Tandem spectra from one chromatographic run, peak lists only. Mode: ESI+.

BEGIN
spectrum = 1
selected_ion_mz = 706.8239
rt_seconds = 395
#m/z	Rel. Int.
560.2985	100.0
561.2745	24.7
398.1786	19.9
399.1070	16.6
563.2388	12.8
392.9287	12.4
562.3087	11.2
689.2405	9.8
523.9592	9.3
685.8480	7.9
END

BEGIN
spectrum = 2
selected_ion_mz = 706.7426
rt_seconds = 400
#m/z	Rel. Int.
560.2605	100.0
670.1965	18.8
398.0901	18.1
561.3083	13.0
668.6780	12.3
576.3275	9.1
441.8982	6.8
400.1707	6.7
561.0942	6.7
557.1160	6.6
END

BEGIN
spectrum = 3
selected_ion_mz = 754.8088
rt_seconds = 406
#m/z	Rel. Int.
388.9480	100.0
737.1103	79.4
497.0530	67.4
620.5931	58.3
645.2092	51.8
383.9906	51.4
723.8130	49.0
458.0841	39.0
472.2408	34.7
428.1188	31.8
END

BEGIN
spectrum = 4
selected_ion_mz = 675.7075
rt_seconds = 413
#m/z	Rel. Int.
631.2446	100.0
657.3161	59.7
632.2288	32.4
585.2488	17.7
658.2970	17.2
659.3359	8.9
500.0430	7.9
613.2544	7.4
640.2927	7.0
647.4084	6.9
END

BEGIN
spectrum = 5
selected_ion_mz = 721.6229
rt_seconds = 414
#m/z	Rel. Int.
703.2350	100.0
704.3012	73.8
685.2103	47.5
703.4574	33.1
377.0632	30.2
412.9669	27.3
359.1907	25.4
393.9068	21.4
561.2097	17.3
608.0544	16.8
END

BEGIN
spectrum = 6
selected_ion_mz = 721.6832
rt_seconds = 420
#m/z	Rel. Int.
703.2956	100.0
395.0677	36.6
704.2451	25.2
704.4714	15.7
377.1419	15.0
413.0964	13.1
467.8345	10.9
705.1714	9.5
702.1050	8.3
317.1156	7.4
END

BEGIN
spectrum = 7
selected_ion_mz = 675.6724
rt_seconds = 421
#m/z	Rel. Int.
631.2700	100.0
657.3483	90.5
585.1758	31.7
603.4543	29.6
390.8377	28.8
656.1774	25.6
648.3032	23.2
659.4070	18.3
632.2682	18.1
629.2092	18.0
END

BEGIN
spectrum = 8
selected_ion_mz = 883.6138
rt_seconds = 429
#m/z	Rel. Int.
451.9796	100.0
453.9703	69.5
452.9338	55.2
467.9797	35.3
468.9484	17.7
449.9234	15.2
429.1192	12.2
454.8867	11.1
430.0732	9.6
737.3238	9.1
END

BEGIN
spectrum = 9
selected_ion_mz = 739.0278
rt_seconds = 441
#m/z	Rel. Int.
429.1060	100.0
591.1824	56.0
430.0684	38.5
411.0296	37.7
703.3489	31.0
592.2538	27.2
721.3674	26.3
704.3238	17.1
720.1859	17.1
430.9861	13.3
END

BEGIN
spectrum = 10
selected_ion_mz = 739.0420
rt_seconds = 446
#m/z	Rel. Int.
719.1570	100.0
722.3641	95.8
429.0533	66.0
348.8968	61.7
541.0898	59.5
427.8968	56.0
721.3772	55.2
703.2808	54.4
655.1414	54.0
501.3658	50.0
END

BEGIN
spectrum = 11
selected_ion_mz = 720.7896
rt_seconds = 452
#m/z	Rel. Int.
412.1145	100.0
574.3174	68.6
575.2352	60.7
394.1303	36.5
413.0709	27.6
395.0746	20.4
704.3734	14.6
703.2492	14.2
632.2097	8.8
685.2719	8.0
END

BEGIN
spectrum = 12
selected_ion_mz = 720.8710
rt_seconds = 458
#m/z	Rel. Int.
704.2722	100.0
555.2410	90.6
412.1127	89.2
701.1236	70.5
702.2036	70.1
373.8119	65.1
672.1783	62.3
269.9594	61.8
703.2145	61.4
664.2193	60.7
END

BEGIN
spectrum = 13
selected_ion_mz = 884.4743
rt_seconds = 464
#m/z	Rel. Int.
589.2084	100.0
590.2020	32.0
607.2314	17.3
393.0434	5.5
608.2632	4.9
321.9658	3.5
589.7953	2.7
END

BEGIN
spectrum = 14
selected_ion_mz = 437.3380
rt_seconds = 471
#m/z	Rel. Int.
303.0001	100.0
303.9027	23.4
303.7423	16.1
274.0530	14.0
309.0845	10.6
158.9900	8.2
304.8333	4.0
END

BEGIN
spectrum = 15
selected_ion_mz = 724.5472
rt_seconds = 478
#m/z	Rel. Int.
310.0745	100.0
292.1172	27.6
311.1074	15.6
257.1118	6.8
274.1533	3.0
293.0880	2.6
END

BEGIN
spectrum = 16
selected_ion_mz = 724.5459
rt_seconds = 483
#m/z	Rel. Int.
310.0571	100.0
292.1776	30.3
382.1920	21.1
640.5731	19.3
501.8351	18.4
692.1469	18.4
410.2406	17.6
367.0218	16.8
436.9303	16.7
318.0670	15.6
END

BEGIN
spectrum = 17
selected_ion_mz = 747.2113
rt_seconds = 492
#m/z	Rel. Int.
436.9418	100.0
729.2701	21.0
728.2866	17.3
318.1740	15.4
437.2168	13.2
727.3779	11.0
334.0668	8.2
344.8657	7.9
636.1155	7.7
646.9917	7.6
END

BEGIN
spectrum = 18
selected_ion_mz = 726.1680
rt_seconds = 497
#m/z	Rel. Int.
312.0922	100.0
294.1382	88.7
295.0784	24.0
312.2375	14.6
313.1226	14.0
312.7298	11.2
259.0533	10.7
707.3745	6.1
264.1884	6.0
346.7722	5.6
END

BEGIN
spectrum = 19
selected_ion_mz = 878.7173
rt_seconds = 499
#m/z	Rel. Int.
567.2035	100.0
318.0128	27.8
568.1861	25.7
841.2714	14.2
549.1665	12.6
861.2398	12.5
550.1127	12.1
436.9861	11.5
264.9281	10.9
860.2996	9.9
END

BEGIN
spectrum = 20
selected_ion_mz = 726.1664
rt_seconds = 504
#m/z	Rel. Int.
697.1935	100.0
312.0590	93.1
294.0386	64.9
643.2427	61.8
679.1670	58.3
358.9595	46.3
707.0206	45.3
642.3375	44.8
391.8430	42.4
694.1783	41.1
END

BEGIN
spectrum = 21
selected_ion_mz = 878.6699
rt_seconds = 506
#m/z	Rel. Int.
844.5040	100.0
573.9907	97.8
861.4010	95.4
859.2880	93.7
836.5095	87.2
592.0062	83.7
765.6335	69.1
497.4283	65.0
640.1157	64.0
644.3677	61.6
END

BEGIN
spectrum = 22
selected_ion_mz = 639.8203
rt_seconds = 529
#m/z	Rel. Int.
596.2604	100.0
495.1771	74.5
513.2924	46.3
624.3539	37.6
622.1509	36.1
377.2404	23.1
344.1660	22.4
613.4597	20.9
511.2924	19.7
527.2104	19.4
END

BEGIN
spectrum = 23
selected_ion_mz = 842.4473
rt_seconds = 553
#m/z	Rel. Int.
525.0173	100.0
543.0298	68.9
544.1003	68.0
546.0909	47.2
526.0220	46.6
742.3045	32.4
823.3629	29.7
743.4083	26.7
824.3158	20.1
606.2549	19.2
END

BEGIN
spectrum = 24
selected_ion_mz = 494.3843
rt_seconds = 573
#m/z	Rel. Int.
476.0053	100.0
364.8978	57.9
476.9281	30.8
284.2375	3.3
END

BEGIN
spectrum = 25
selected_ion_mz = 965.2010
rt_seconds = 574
#m/z	Rel. Int.
494.0832	100.0
494.9175	22.3
494.2226	20.7
947.2095	19.5
602.9597	18.9
687.1756	17.6
883.4282	16.0
493.1382	15.6
495.0805	15.0
695.5219	14.8
END

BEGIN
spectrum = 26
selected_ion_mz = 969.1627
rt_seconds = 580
#m/z	Rel. Int.
823.6274	100.0
822.6426	71.3
824.5914	31.1
688.3971	13.8
689.4240	12.5
380.1323	9.9
825.6550	8.9
500.1472	8.8
398.2646	7.8
824.8163	7.8
END

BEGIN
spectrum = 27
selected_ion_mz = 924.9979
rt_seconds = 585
#m/z	Rel. Int.
589.2106	100.0
590.1969	40.4
392.9712	17.2
607.2451	13.0
321.9988	9.0
608.1875	5.9
591.1755	3.7
394.0506	3.1
293.8876	2.7
392.4210	2.4
END

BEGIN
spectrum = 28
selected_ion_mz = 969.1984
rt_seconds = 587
#m/z	Rel. Int.
589.2684	100.0
588.2853	93.8
688.3311	80.7
560.2681	40.0
689.3174	39.8
824.5369	39.2
887.4030	35.2
602.2493	31.6
590.2474	27.0
496.0393	22.8
END

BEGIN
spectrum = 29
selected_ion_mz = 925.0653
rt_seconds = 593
#m/z	Rel. Int.
589.2556	100.0
590.1291	23.9
393.0091	17.7
321.9471	16.0
843.5320	12.2
863.3658	9.4
343.9905	8.5
842.6713	8.1
467.1271	7.4
482.7733	7.4
END

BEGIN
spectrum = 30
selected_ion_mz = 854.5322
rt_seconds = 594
#m/z	Rel. Int.
837.4668	100.0
837.2263	35.7
839.4226	35.6
335.0045	32.4
838.3730	28.4
836.4400	28.0
797.6187	22.2
771.4718	21.9
484.9938	17.5
819.3887	16.9
END

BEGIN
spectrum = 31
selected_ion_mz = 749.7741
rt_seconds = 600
#m/z	Rel. Int.
731.3696	100.0
732.4031	47.9
713.3900	42.7
714.4529	19.0
733.2802	11.1
715.3837	5.5
695.2676	4.3
533.0083	4.3
697.2792	2.9
418.0120	2.7
END

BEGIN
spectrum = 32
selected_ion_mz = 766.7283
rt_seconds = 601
#m/z	Rel. Int.
749.3717	100.0
732.3700	59.6
750.3718	54.8
690.0950	23.3
703.2777	20.8
674.1496	20.1
447.7406	19.3
334.9877	19.1
683.4078	18.4
529.2094	16.1
END

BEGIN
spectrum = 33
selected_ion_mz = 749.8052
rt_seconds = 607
#m/z	Rel. Int.
731.3731	100.0
713.4022	58.7
732.3051	51.1
714.3678	33.4
733.3661	8.7
533.0876	8.2
715.4008	7.8
696.3624	3.2
732.9269	2.9
534.0799	2.6
END

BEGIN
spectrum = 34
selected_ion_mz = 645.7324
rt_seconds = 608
#m/z	Rel. Int.
459.1051	100.0
628.2449	40.9
428.1128	24.9
460.0077	19.3
627.2745	18.8
303.0286	17.5
218.0155	11.2
629.1597	10.4
304.0543	9.9
487.6788	9.4
END

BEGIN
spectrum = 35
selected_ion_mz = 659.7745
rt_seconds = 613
#m/z	Rel. Int.
642.3159	100.0
303.1187	54.8
643.3330	39.2
641.3477	36.5
428.1276	33.1
231.9551	26.4
377.0962	24.1
513.1844	22.4
495.1938	20.7
359.1471	14.6
END

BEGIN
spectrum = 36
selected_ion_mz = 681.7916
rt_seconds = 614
#m/z	Rel. Int.
638.3050	100.0
555.2786	85.7
664.3050	77.1
636.3217	71.0
666.3593	65.4
553.2518	56.6
637.3557	41.5
537.2630	38.8
535.2284	35.6
536.2629	28.7
END

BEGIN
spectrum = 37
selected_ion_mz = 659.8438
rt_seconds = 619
#m/z	Rel. Int.
642.3173	100.0
643.2988	69.1
644.2824	46.1
232.0675	36.7
641.4447	36.3
430.0984	31.9
303.0811	30.3
359.1914	24.4
213.9619	23.8
429.1421	19.4
END

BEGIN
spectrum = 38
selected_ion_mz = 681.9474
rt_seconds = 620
#m/z	Rel. Int.
638.3427	100.0
664.3302	83.8
636.3019	74.8
555.2829	73.4
637.2739	53.2
666.3118	51.6
553.2795	49.5
535.2223	47.9
639.2953	40.2
537.1824	40.0
END

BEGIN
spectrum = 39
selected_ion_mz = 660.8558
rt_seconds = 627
#m/z	Rel. Int.
642.3098	100.0
303.1662	70.3
643.3295	66.3
233.0086	66.0
283.9701	44.4
499.0966	39.5
428.1136	35.1
644.3309	34.9
377.1452	27.7
410.0624	23.1
END

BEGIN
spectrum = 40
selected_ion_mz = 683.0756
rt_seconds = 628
#m/z	Rel. Int.
553.2119	100.0
664.3318	93.4
539.2222	79.2
665.3599	45.6
666.3514	44.3
636.2861	44.1
666.5894	40.6
537.2270	39.6
638.2572	33.8
556.2241	29.8
END

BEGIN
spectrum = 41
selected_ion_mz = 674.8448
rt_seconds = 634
#m/z	Rel. Int.
656.3086	100.0
303.1354	80.1
247.0076	78.6
513.2272	70.3
428.1329	50.5
657.2872	40.5
514.1942	24.7
377.1397	23.8
520.1504	23.1
359.1270	22.2
END

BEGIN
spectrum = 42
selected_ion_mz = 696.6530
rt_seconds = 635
#m/z	Rel. Int.
553.2233	100.0
555.2875	43.1
554.2770	31.9
535.2081	15.4
424.1360	10.1
419.9247	7.8
421.9284	6.2
292.0071	6.1
364.9379	6.0
277.0385	5.9
END

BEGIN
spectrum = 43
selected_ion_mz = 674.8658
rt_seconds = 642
#m/z	Rel. Int.
656.3566	100.0
247.0087	63.8
427.9392	55.8
303.1660	42.6
377.1168	37.1
513.2303	34.7
341.1010	25.3
531.1146	25.2
380.1964	24.4
657.2768	22.3
END

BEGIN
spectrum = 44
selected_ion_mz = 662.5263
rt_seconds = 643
#m/z	Rel. Int.
481.0560	100.0
644.2939	41.7
430.1425	18.5
495.1079	17.6
551.1313	17.3
573.3263	14.7
484.2100	13.7
645.4499	10.1
482.0113	9.8
412.1881	9.0
END

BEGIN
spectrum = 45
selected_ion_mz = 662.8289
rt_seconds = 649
#m/z	Rel. Int.
549.1737	100.0
335.9574	74.3
449.0420	32.7
550.1914	22.7
336.9482	15.3
218.0360	14.6
353.9308	11.7
607.2496	10.3
551.1203	8.2
608.4062	6.8
END

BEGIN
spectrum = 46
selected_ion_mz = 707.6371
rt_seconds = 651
#m/z	Rel. Int.
663.2874	100.0
268.9280	83.5
689.4251	83.2
525.0837	79.2
688.3676	74.4
673.3786	70.0
560.4904	67.5
633.4004	65.9
579.1808	62.7
649.2405	61.2
END

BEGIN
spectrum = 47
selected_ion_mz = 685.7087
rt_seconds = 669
#m/z	Rel. Int.
640.2700	100.0
641.2507	42.2
604.3135	29.2
666.5696	19.4
667.5060	9.1
196.0367	8.8
642.2345	5.9
668.2052	4.8
427.0214	3.9
214.1287	3.9
END

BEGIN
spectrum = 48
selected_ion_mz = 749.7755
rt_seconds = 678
#m/z	Rel. Int.
731.3368	100.0
631.3847	79.7
732.2923	41.5
469.9264	39.7
508.1577	31.4
729.8359	30.6
609.3701	28.0
730.3520	26.9
685.4617	24.3
470.9772	23.8
END

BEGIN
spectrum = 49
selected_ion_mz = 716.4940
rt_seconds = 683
#m/z	Rel. Int.
503.1014	100.0
699.4625	23.1
437.9445	19.6
459.0752	18.6
660.8759	17.9
698.1964	16.5
686.5552	13.5
656.3863	13.2
697.3248	13.1
338.9442	12.2
END

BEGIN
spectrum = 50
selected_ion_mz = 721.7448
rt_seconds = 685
#m/z	Rel. Int.
640.2907	100.0
641.2277	60.0
702.5385	56.6
704.4008	54.3
525.1019	46.0
427.9742	36.2
663.2588	31.3
626.4280	27.3
703.3438	24.6
426.9614	23.2
END

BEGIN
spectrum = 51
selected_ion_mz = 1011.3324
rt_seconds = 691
#m/z	Rel. Int.
553.1078	100.0
481.1143	42.8
554.1081	25.0
482.1490	5.6
END

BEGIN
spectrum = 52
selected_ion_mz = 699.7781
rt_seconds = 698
#m/z	Rel. Int.
654.2906	100.0
682.5894	44.1
655.2569	34.0
683.5214	7.7
196.0613	7.4
664.6570	7.3
210.0859	7.0
626.3259	5.8
656.3515	5.4
680.6486	4.7
END

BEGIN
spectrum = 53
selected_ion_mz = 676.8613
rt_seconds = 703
#m/z	Rel. Int.
336.0003	100.0
563.2419	96.8
660.2983	59.2
349.9673	57.9
393.1165	52.2
659.3588	49.4
344.9491	46.9
597.1461	45.7
462.9980	43.3
396.0817	42.3
END

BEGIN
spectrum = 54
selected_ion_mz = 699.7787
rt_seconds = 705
#m/z	Rel. Int.
682.5817	100.0
654.3105	38.2
683.5634	32.6
646.5811	13.7
664.5154	11.9
393.9172	9.8
655.2023	8.0
681.3828	7.2
680.3652	7.1
394.9101	6.7
END

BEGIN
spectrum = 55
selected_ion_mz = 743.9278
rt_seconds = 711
#m/z	Rel. Int.
433.1102	100.0
333.0480	50.8
725.4454	49.1
315.0503	36.9
434.0812	30.6
335.0407	15.6
727.4220	12.5
726.3716	12.0
334.0470	11.2
316.0605	11.1
END

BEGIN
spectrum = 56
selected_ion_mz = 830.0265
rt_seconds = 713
#m/z	Rel. Int.
700.4448	100.0
810.3258	97.5
657.4272	97.3
813.4003	97.0
812.4725	94.5
514.2363	92.6
482.1596	92.4
549.1163	89.7
810.6522	85.7
545.2842	80.1
END

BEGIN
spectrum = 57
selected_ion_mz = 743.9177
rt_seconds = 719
#m/z	Rel. Int.
433.0473	100.0
725.4487	58.1
332.9869	55.1
315.0600	40.5
434.1081	36.2
726.4302	34.7
335.0106	16.7
716.4552	12.1
334.0661	11.5
724.4727	11.4
END

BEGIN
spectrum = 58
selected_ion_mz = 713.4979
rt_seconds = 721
#m/z	Rel. Int.
668.3075	100.0
669.3432	44.5
210.0476	20.9
670.3481	7.1
214.0171	6.8
694.4839	6.4
455.1095	6.3
696.3760	5.1
711.4452	4.4
667.6723	4.3
END

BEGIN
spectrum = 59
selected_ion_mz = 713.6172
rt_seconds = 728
#m/z	Rel. Int.
668.2844	100.0
669.2821	35.5
210.0227	26.2
228.0363	8.5
670.3569	5.4
541.1155	4.7
440.9595	3.6
640.3170	3.4
667.6395	3.4
542.1577	3.2
END

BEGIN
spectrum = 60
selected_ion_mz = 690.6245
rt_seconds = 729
#m/z	Rel. Int.
563.1868	100.0
350.0203	77.1
577.1957	41.8
335.9873	34.0
463.0736	24.6
646.3486	20.9
564.1912	19.9
351.0091	13.8
231.9688	12.5
578.1917	9.3
END

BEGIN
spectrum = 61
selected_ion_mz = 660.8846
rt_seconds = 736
#m/z	Rel. Int.
380.1311	100.0
381.1389	32.9
382.1715	14.3
378.1394	5.2
368.1249	2.0
END

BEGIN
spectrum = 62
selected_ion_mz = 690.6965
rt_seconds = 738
#m/z	Rel. Int.
644.3920	100.0
350.0798	72.5
563.3409	67.3
672.2707	64.8
463.0533	60.4
663.2516	58.1
577.0981	47.1
643.8901	46.3
673.4406	44.3
607.1257	43.1
END

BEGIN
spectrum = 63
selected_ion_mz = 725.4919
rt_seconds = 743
#m/z	Rel. Int.
346.9659	100.0
214.0053	26.0
347.9871	15.1
379.1649	7.1
705.4149	5.7
708.4459	4.8
434.9923	4.7
706.5204	4.7
215.0713	4.4
707.3251	4.3
END

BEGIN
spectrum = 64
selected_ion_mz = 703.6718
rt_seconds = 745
#m/z	Rel. Int.
684.5264	100.0
377.1094	70.2
686.4451	34.4
683.6040	31.1
293.0450	29.2
687.4014	28.5
294.2668	22.8
393.0851	22.0
685.4820	21.4
658.4185	16.3
END

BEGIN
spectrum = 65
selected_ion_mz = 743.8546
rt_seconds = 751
#m/z	Rel. Int.
433.0936	100.0
332.9995	59.9
711.4571	59.2
663.3291	49.6
725.4828	49.2
314.9654	48.4
726.4716	44.2
335.0605	43.7
434.0514	38.8
712.5246	25.6
END

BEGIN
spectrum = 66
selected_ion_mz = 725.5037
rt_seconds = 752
#m/z	Rel. Int.
435.1171	100.0
453.0775	60.0
436.1185	22.2
423.0884	20.1
347.0090	19.6
695.3831	17.5
707.4214	15.7
405.0990	14.7
454.1043	12.6
432.1570	12.5
END

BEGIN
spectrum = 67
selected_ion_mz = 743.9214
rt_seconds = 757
#m/z	Rel. Int.
433.0928	100.0
711.4991	79.3
335.0925	46.2
333.0470	42.5
725.4774	34.0
712.4974	33.4
315.0878	27.8
434.0922	26.0
726.5098	18.2
431.1006	17.6
END

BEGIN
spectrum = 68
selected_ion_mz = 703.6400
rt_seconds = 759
#m/z	Rel. Int.
684.4708	100.0
685.3640	50.9
350.0188	45.8
686.5492	39.9
683.6288	32.8
687.3280	30.9
577.2482	30.6
231.9693	22.6
685.5847	22.0
275.0489	22.0
END

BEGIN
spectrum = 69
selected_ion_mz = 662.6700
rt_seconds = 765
#m/z	Rel. Int.
380.1442	100.0
381.1141	39.9
607.3087	34.8
551.1892	22.1
382.0758	18.0
644.2147	9.7
496.2086	9.6
646.3986	8.5
495.0774	8.2
378.2093	8.2
END

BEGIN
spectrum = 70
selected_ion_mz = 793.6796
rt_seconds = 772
#m/z	Rel. Int.
381.1146	100.0
382.1158	45.1
776.6043	44.1
434.0092	30.0
775.4646	28.9
774.5241	25.8
454.0031	22.7
734.3498	21.8
513.2493	20.5
710.2819	19.8
END

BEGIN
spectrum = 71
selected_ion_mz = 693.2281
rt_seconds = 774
#m/z	Rel. Int.
482.1031	100.0
674.4277	34.2
691.3966	27.2
483.0503	23.7
676.4550	21.5
675.2889	19.4
580.1383	17.7
409.2344	16.7
673.4817	14.2
376.0951	13.4
END

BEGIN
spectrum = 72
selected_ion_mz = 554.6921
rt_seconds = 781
#m/z	Rel. Int.
311.1407	100.0
282.1926	84.1
283.0461	58.9
538.3766	58.0
270.1177	55.1
300.1400	52.5
537.3342	24.2
539.4987	23.9
280.0838	22.9
298.1992	20.5
END

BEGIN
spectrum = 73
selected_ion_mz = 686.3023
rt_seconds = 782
#m/z	Rel. Int.
666.6179	100.0
668.4053	66.8
667.6344	59.5
669.4344	31.0
668.5722	13.5
648.5433	12.3
638.4210	11.8
639.5683	6.6
558.2887	6.0
348.9584	5.1
END

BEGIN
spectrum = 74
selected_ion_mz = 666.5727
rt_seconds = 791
#m/z	Rel. Int.
309.0798	100.0
283.1205	70.1
310.0545	22.7
380.1338	15.2
311.1143	13.5
649.5048	12.1
409.1461	11.6
415.9822	10.9
505.2545	10.2
623.3895	8.1
END

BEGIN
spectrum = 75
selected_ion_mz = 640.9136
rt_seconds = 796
#m/z	Rel. Int.
283.1212	100.0
284.2814	28.1
344.1583	24.1
623.4591	21.8
363.2407	17.2
348.0739	16.2
596.4903	16.1
578.3035	15.9
624.4595	15.8
551.1158	15.5
END

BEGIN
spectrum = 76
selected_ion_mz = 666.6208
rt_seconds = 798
#m/z	Rel. Int.
649.2664	100.0
647.3332	91.2
283.1087	70.2
585.2051	68.6
650.6521	65.2
311.1285	64.0
648.5395	60.1
648.1917	58.5
309.0896	55.4
409.1468	43.1
END

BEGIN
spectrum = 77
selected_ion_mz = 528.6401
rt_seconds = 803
#m/z	Rel. Int.
510.2599	100.0
480.2595	60.2
511.2437	37.3
481.2182	22.1
492.2550	5.0
512.2401	4.7
274.1779	3.9
482.2156	3.5
276.1517	2.6
493.2532	2.5
END

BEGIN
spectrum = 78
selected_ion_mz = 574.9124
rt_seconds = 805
#m/z	Rel. Int.
556.3551	100.0
538.3678	54.3
557.4025	42.2
539.3450	27.1
276.1474	24.0
280.1427	22.9
376.2008	15.4
394.1014	12.1
259.1157	10.5
526.3654	7.2
END

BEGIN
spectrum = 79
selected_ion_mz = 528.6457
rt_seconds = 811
#m/z	Rel. Int.
510.2394	100.0
511.2624	29.7
480.2048	24.9
481.2682	13.0
492.2462	12.4
512.2220	6.8
276.1504	5.1
493.2096	4.4
482.1857	3.4
274.1263	2.8
END

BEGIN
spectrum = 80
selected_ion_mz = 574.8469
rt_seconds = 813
#m/z	Rel. Int.
556.3739	100.0
538.3942	53.1
557.3666	38.8
539.4069	25.5
280.1010	23.2
276.1436	17.1
259.1230	16.5
376.1099	12.4
558.3596	7.4
277.1743	6.3
END

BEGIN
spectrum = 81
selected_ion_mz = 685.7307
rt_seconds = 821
#m/z	Rel. Int.
666.4880	100.0
667.5170	57.9
666.6467	34.3
648.5444	32.4
668.3699	25.1
669.4576	24.0
344.9605	23.2
640.2432	19.7
604.1467	18.7
561.4883	17.9
END

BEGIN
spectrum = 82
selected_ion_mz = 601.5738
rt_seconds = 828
#m/z	Rel. Int.
583.6167	100.0
519.9973	89.5
582.4042	88.3
584.4800	83.0
519.0785	79.2
304.0216	68.3
527.2405	65.0
322.9608	62.5
216.9595	60.4
283.3345	58.8
END

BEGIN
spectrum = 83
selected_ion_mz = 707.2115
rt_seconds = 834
#m/z	Rel. Int.
626.2064	100.0
377.1440	88.6
705.5018	76.9
378.1273	72.1
663.2783	60.2
625.3398	48.1
607.1908	43.5
393.1162	40.9
663.0845	35.4
448.9594	24.8
END

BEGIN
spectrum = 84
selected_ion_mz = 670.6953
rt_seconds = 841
#m/z	Rel. Int.
410.1213	100.0
534.1790	82.2
535.1972	28.7
411.1185	22.7
391.1327	21.4
653.3270	19.5
393.0302	17.2
516.1332	15.6
652.4557	15.0
448.1429	14.3
END

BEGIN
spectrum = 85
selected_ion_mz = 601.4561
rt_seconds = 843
#m/z	Rel. Int.
582.3890	100.0
583.4517	29.5
321.1190	15.1
565.2360	12.7
546.1782	8.6
514.2406	8.5
555.4282	7.1
564.0530	6.2
403.0844	6.1
508.2091	6.0
END

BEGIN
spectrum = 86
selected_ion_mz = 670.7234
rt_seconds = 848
#m/z	Rel. Int.
557.1976	100.0
333.0696	59.4
534.1835	52.4
651.3926	45.4
625.3628	43.5
445.0869	43.0
635.3239	38.9
654.2716	35.7
611.5519	32.7
314.8724	31.2
END

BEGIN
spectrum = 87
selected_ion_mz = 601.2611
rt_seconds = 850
#m/z	Rel. Int.
582.5317	100.0
581.3489	43.8
583.3899	37.3
585.5844	23.2
565.0858	19.0
539.2380	18.9
540.2717	17.4
282.1469	17.2
342.1156	16.8
316.9082	15.9
END

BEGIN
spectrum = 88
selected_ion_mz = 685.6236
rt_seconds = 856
#m/z	Rel. Int.
585.3951	100.0
639.4136	46.1
515.0967	43.1
507.9945	37.3
641.3572	36.8
429.1176	36.8
464.2721	36.4
656.3032	30.0
667.7014	27.1
668.4374	26.4
END

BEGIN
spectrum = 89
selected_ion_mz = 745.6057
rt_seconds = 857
#m/z	Rel. Int.
433.0843	100.0
335.0510	36.5
434.0563	24.6
489.1917	24.2
727.5149	24.1
743.4949	19.6
728.4538	14.6
317.0585	12.8
664.3907	7.7
336.0514	6.7
END

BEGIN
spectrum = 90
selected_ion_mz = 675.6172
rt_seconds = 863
#m/z	Rel. Int.
541.1481	100.0
388.9809	87.1
418.9365	53.9
657.3845	48.2
420.0133	26.7
658.4116	22.8
542.1649	16.5
543.1965	15.6
284.9176	15.4
673.3544	15.4
END

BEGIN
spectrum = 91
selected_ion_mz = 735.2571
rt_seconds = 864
#m/z	Rel. Int.
653.3217	100.0
501.2049	72.9
519.2056	54.2
654.2952	37.3
502.2198	23.0
385.1562	22.5
520.1736	18.4
655.2886	7.7
386.1440	7.1
517.3064	6.0
END

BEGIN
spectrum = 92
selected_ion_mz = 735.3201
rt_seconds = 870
#m/z	Rel. Int.
654.2335	100.0
733.4213	74.3
519.2056	60.0
502.1580	50.0
520.2318	34.2
655.2526	32.9
653.7211	29.7
507.1264	24.2
501.3051	24.1
478.1782	24.0
END

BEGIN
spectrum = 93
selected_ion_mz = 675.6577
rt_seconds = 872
#m/z	Rel. Int.
502.2094	100.0
419.9373	74.9
417.9834	54.5
504.1469	52.2
630.4283	50.8
463.0854	48.4
593.4014	46.5
404.3083	45.8
612.4906	42.4
529.2093	40.6
END

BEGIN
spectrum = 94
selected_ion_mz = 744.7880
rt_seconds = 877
#m/z	Rel. Int.
663.3787	100.0
664.3417	38.7
665.3999	12.2
607.3337	11.1
608.3347	3.6
END

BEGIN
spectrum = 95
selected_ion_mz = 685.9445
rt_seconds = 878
#m/z	Rel. Int.
404.9726	100.0
515.1876	90.2
428.1571	40.7
516.1704	36.4
640.2459	28.9
668.2720	24.5
367.0218	24.0
684.3679	23.1
483.1469	22.9
300.1783	19.9
END

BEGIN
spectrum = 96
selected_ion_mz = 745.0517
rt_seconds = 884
#m/z	Rel. Int.
663.3820	100.0
664.3787	49.2
665.2861	11.5
607.2913	10.7
608.2494	3.7
663.9471	3.1
676.2726	2.1
END

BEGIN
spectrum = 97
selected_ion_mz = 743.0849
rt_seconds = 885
#m/z	Rel. Int.
663.3764	100.0
664.3599	35.4
607.2994	16.9
608.2681	6.1
END

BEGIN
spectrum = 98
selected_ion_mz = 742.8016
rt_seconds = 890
#m/z	Rel. Int.
663.3602	100.0
664.3437	39.0
607.2875	14.5
608.2639	8.7
665.2455	5.7
609.3811	4.6
END

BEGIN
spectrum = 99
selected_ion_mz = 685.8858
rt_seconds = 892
#m/z	Rel. Int.
428.2120	100.0
402.9734	86.9
669.3344	82.5
517.2094	79.1
515.2068	73.3
531.2653	70.6
597.2803	54.8
616.4269	54.4
282.1780	51.3
489.0875	40.5
END

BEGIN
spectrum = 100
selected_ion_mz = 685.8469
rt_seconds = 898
#m/z	Rel. Int.
668.7107	100.0
415.1766	99.9
459.0948	90.8
545.2719	82.9
557.4281	77.5
435.9905	71.1
617.3671	65.1
666.6470	64.6
527.0218	63.2
384.9597	56.8
END

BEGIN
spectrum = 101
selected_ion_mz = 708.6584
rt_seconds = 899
#m/z	Rel. Int.
663.3635	100.0
664.3311	31.0
607.2903	23.3
608.2626	13.8
641.4291	3.5
665.2905	3.0
689.4095	2.9
609.3307	2.3
639.4251	2.0
END

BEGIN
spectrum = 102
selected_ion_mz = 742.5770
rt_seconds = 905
#m/z	Rel. Int.
663.3467	100.0
664.3702	40.3
607.3208	11.9
608.3193	11.7
663.9896	3.9
463.1008	3.3
658.4467	2.9
695.3796	2.5
464.1049	2.2
END

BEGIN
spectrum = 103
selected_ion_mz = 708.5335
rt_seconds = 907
#m/z	Rel. Int.
663.3925	100.0
664.3721	65.8
607.2504	30.6
608.3195	24.6
551.0973	4.9
552.0784	3.8
665.5272	3.5
676.4297	3.3
584.3345	2.8
690.5753	2.5
END

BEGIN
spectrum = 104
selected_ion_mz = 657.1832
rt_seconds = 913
#m/z	Rel. Int.
321.0535	100.0
319.0722	97.5
375.0715	36.2
320.0648	28.2
545.3549	26.2
376.9953	25.0
322.0728	20.5
378.1485	13.2
538.1488	12.5
579.4768	10.4
END

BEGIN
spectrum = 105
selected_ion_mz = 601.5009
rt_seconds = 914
#m/z	Rel. Int.
349.0144	100.0
349.9409	41.9
318.0460	24.6
317.0363	19.3
545.4238	12.5
287.1154	11.3
529.2410	11.0
476.1165	10.8
544.3298	10.5
477.0230	10.4
END

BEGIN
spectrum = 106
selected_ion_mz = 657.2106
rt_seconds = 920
#m/z	Rel. Int.
321.0416	100.0
377.1778	83.9
454.9604	68.0
431.1685	63.6
544.0226	59.1
537.1948	57.1
638.5289	44.6
374.9907	36.8
561.2411	36.1
591.3040	35.0
END

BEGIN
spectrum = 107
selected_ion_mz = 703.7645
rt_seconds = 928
#m/z	Rel. Int.
569.1912	100.0
388.9464	77.8
419.9642	69.6
685.3360	49.7
325.1474	37.5
248.8032	27.6
447.0531	27.4
522.2719	27.4
622.4929	23.1
416.1780	20.3
END

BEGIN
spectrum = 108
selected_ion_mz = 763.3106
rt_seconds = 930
#m/z	Rel. Int.
682.0796	100.0
547.2014	82.4
530.2302	77.1
681.3527	58.2
682.4063	54.2
548.2231	45.4
549.1907	35.3
500.0928	34.9
529.0739	34.5
413.9464	32.8
END

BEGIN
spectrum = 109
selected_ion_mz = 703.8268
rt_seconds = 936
#m/z	Rel. Int.
635.3569	100.0
636.3717	16.0
569.2644	12.5
658.3519	10.9
402.0119	10.1
451.1875	8.7
684.4412	8.0
687.5847	7.5
419.9935	5.7
310.0220	5.4
END

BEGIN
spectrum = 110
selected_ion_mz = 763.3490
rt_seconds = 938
#m/z	Rel. Int.
682.3316	100.0
530.6797	65.0
744.5034	60.0
430.9296	48.7
681.3559	43.6
482.1880	42.6
644.4913	41.1
683.7093	40.6
761.4190	40.3
365.1175	35.5
END

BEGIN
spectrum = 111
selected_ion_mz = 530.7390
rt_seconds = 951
#m/z	Rel. Int.
512.2987	100.0
296.2167	39.1
513.2743	32.8
364.2383	16.6
366.2116	14.7
390.2425	14.7
470.3303	13.9
297.1961	12.7
471.2842	12.0
338.1702	12.0
END

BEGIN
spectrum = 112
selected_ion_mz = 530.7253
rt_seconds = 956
#m/z	Rel. Int.
512.3317	100.0
296.1794	32.9
513.3080	32.5
470.2785	19.8
364.2313	18.5
390.1680	14.6
420.1874	13.2
471.2849	12.7
392.2599	10.1
297.2712	9.6
END

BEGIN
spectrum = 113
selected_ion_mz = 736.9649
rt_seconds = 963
#m/z	Rel. Int.
456.1742	100.0
480.1948	61.4
474.2197	50.8
457.1568	26.3
481.1908	25.3
236.0291	20.4
538.3570	16.6
475.2381	15.8
556.3694	15.1
498.2157	14.3
END

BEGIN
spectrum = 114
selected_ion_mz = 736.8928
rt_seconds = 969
#m/z	Rel. Int.
456.1729	100.0
480.1562	56.7
474.2261	55.1
498.2745	25.6
457.1599	24.3
481.1675	20.1
556.3969	18.9
538.4156	16.9
235.9740	15.2
499.1920	10.7
END

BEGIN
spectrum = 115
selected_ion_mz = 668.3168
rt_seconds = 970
#m/z	Rel. Int.
586.3504	100.0
587.2919	45.8
588.3239	12.8
END

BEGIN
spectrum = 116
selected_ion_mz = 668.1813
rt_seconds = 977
#m/z	Rel. Int.
587.2921	100.0
586.3422	25.7
588.3215	19.9
326.9596	2.8
330.1155	2.8
531.1504	2.4
589.2787	2.2
371.8967	2.2
419.0855	2.0
END

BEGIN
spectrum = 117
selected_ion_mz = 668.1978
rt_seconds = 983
#m/z	Rel. Int.
587.2495	100.0
587.5249	46.1
309.3029	24.9
588.2578	24.4
586.3058	20.1
419.0530	16.4
622.3661	16.3
590.4350	15.1
588.5057	14.9
417.6526	14.0
END

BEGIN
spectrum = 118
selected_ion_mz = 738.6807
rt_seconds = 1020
#m/z	Rel. Int.
558.4086	100.0
276.0555	30.6
576.3956	30.1
559.4476	23.3
259.0877	15.9
560.4800	15.5
277.1678	14.2
561.5055	9.9
577.3312	8.2
300.1102	7.9
END

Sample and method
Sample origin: Fungi
Acquired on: amaZon X
Study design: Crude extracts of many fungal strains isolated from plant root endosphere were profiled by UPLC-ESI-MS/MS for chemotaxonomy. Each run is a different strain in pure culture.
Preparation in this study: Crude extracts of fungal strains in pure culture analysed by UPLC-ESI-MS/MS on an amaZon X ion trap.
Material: crude extract of pure fungal culture
Setting: root endosphere isolate
Method: UPLC-ESI-MS/MS, amaZon X
Study: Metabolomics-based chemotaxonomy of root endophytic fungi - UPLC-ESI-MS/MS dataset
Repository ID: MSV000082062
